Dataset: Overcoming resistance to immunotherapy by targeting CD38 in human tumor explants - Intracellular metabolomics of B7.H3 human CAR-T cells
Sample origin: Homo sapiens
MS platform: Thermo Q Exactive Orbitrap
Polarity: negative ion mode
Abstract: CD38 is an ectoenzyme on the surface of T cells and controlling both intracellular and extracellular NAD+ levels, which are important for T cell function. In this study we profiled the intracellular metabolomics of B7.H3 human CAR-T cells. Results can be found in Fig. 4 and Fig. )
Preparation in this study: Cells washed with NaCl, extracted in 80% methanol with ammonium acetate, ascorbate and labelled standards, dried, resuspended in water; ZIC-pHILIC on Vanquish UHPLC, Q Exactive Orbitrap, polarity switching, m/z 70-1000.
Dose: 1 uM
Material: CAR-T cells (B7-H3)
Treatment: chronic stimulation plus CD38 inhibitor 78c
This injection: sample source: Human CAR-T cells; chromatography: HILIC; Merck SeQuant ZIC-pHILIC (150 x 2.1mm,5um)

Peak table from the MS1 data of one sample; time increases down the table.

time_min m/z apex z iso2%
8.82 283.029 1.5e6 - -
8.82 209.934 1.3e6 - -
8.82 308.098 1.2e6 - -
8.82 164.839 1.2e6 - -
8.82 162.842 1.1e6 - -
8.82 276.931 9.7e5 - -
8.82 372.970 8.8e5 - -
8.82 254.938 7.8e5 - -
8.82 336.898 7.8e5 - -
8.82 130.889 7.6e5 - -
8.82 291.083 7.4e5 - -
8.82 159.845 7.1e5 - -
8.82 201.046 6.7e5 - -
8.82 161.842 6.6e5 - -
8.82 251.944 6.2e5 - -
8.82 234.061 5.5e5 - -
8.82 211.931 5.4e5 - -
8.82 212.928 5.0e5 - -
8.82 329.922 4.8e5 - -
8.82 253.941 4.5e5 - -
8.82 364.118 4.2e5 - -
8.82 166.835 4.1e5 - -
8.82 130.957 3.9e5 - -
8.82 243.062 3.7e5 - -
8.82 163.839 3.4e5 - -
8.82 236.927 3.4e5 - -
8.82 200.951 3.3e5 - -
8.82 102.019 3.2e5 - -
8.82 144.870 3.2e5 - -
8.82 169.098 2.6e5 - -
8.82 360.010 2.5e5 - -
8.82 198.040 2.5e5 - -
8.82 174.964 2.1e5 - -
8.82 146.045 1.9e5 - -
8.82 377.073 1.9e5 - -
8.84 390.981 9.3e5 - -
8.84 162.070 8.7e5 - -
8.84 361.007 8.6e5 - -
8.84 275.040 8.3e5 - -
8.84 244.022 7.3e5 - -
